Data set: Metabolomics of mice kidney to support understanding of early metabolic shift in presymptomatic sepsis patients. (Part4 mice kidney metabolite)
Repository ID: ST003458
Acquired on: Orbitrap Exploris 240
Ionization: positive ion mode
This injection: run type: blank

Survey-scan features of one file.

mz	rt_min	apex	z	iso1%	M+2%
142.086	14.56	6.2e4	-	-	-
297.242	14.56	5.8e4	-	-	-
113.096	14.57	7.3e4	-	-	-
150.112	14.57	5.8e4	-	-	-
532.710	14.57	5.2e4	-	-	-
245.051	14.57	4.9e4	-	-	-
156.102	14.58	5.3e4	-	-	-
804.490	14.59	1.2e5	-	-	-
136.990	14.59	6.7e4	-	-	-
225.185	14.59	6.2e4	-	-	-
157.084	14.59	6.1e4	-	-	-
608.386	14.59	5.6e4	-	-	-
369.384	14.60	7.7e4	-	-	-
203.053	14.60	6.4e4	-	-	-
143.070	14.61	7.5e4	-	-	-
287.269	14.61	6.9e4	-	-	-
187.096	14.61	6.6e4	-	-	-
350.327	14.61	6.5e4	-	-	-
215.126	14.61	6.3e4	-	-	-
183.174	14.62	8.3e4	-	-	-
533.341	14.62	6.9e4	-	-	-
716.438	14.62	6.6e4	-	-	-
471.796	14.62	6.6e4	-	-	-
319.284	14.62	6.2e4	-	-	-
195.101	14.62	5.4e4	-	-	-
447.283	14.63	7.7e4	-	-	-
554.411	14.63	5.7e4	-	-	-
327.078	14.65	8.6e4	-	-	-
343.296	14.65	7.1e4	-	-	-
369.240	14.65	6.2e4	-	-	-
97.101	14.65	5.8e4	-	-	-
593.443	14.65	5.1e4	-	-	-
422.311	14.65	5.0e4	-	-	-
334.308	14.66	1.2e5	-	-	-
163.112	14.66	5.7e4	-	-	-
103.075	14.67	7.8e4	-	-	-
197.117	14.67	6.5e4	-	-	-
85.101	14.67	6.4e4	-	-	-
810.599	14.67	5.5e4	-	-	-
313.310	14.67	5.5e4	-	-	-
239.127	14.67	5.3e4	-	-	-
207.174	14.68	7.7e4	-	-	-
287.149	14.68	7.2e4	-	-	-
237.221	14.68	6.4e4	-	-	-
119.085	14.68	6.3e4	-	-	-
190.988	14.68	6.1e4	-	-	-
148.977	14.68	5.1e4	-	-	-
446.802	14.69	6.4e4	-	-	-
496.421	14.69	6.1e4	-	-	-
230.890	14.70	7.0e4	-	-	-
143.107	14.70	5.9e4	-	-	-
93.070	14.70	5.3e4	-	-	-
452.395	14.71	5.9e4	-	-	-
211.094	14.71	5.8e4	-	-	-
532.711	14.71	4.7e4	-	-	-
491.309	14.72	9.6e4	-	-	-
365.303	14.72	7.4e4	-	-	-
88.022	14.72	6.1e4	-	-	-
155.047	14.73	7.3e4	-	-	-
181.987	14.77	5.6e4	-	-	-
225.110	14.77	5.2e4	-	-	-
322.210	14.77	5.2e4	-	-	-
760.464	14.78	7.0e4	-	-	-
631.392	14.78	6.9e4	-	-	-
187.133	14.78	6.6e4	-	-	-
361.222	14.78	6.2e4	-	-	-
218.211	14.78	5.6e4	-	-	-
73.969	14.78	5.2e4	-	-	-
610.185	14.78	4.9e4	-	-	-
88.039	14.79	7.2e4	-	-	-
215.070	14.79	5.9e4	-	-	-
373.246	14.79	4.7e4	-	-	-
244.227	14.80	7.6e4	-	-	-
511.328	14.80	7.0e4	-	-	-
587.868	14.80	6.7e4	-	-	-
196.126	14.80	6.5e4	-	-	-
503.799	14.80	6.2e4	-	-	-
267.268	14.80	5.4e4	-	-	-
412.379	14.81	2.6e5	-	-	-
545.491	14.81	6.5e4	-	-	-
197.154	14.81	6.5e4	-	-	-
549.507	14.81	6.3e4	-	-	-
496.421	14.81	6.2e4	-	-	-
210.110	14.81	6.0e4	-	-	-
246.243	14.81	5.8e4	-	-	-
369.384	14.82	8.7e4	-	-	-
268.227	14.82	6.0e4	-	-	-
326.147	14.82	5.9e4	-	-	-
184.133	14.82	5.8e4	-	-	-
221.153	14.82	5.4e4	-	-	-
563.466	14.82	5.1e4	-	-	-
810.599	14.83	7.1e4	-	-	-
135.102	14.83	6.5e4	-	-	-
309.227	14.83	6.2e4	-	-	-
472.780	14.83	5.9e4	-	-	-
454.768	14.83	4.7e4	-	-	-
653.407	14.84	6.6e4	-	-	-
517.779	14.84	5.9e4	-	-	-
350.327	14.84	5.5e4	-	-	-
241.143	14.84	5.3e4	-	-	-
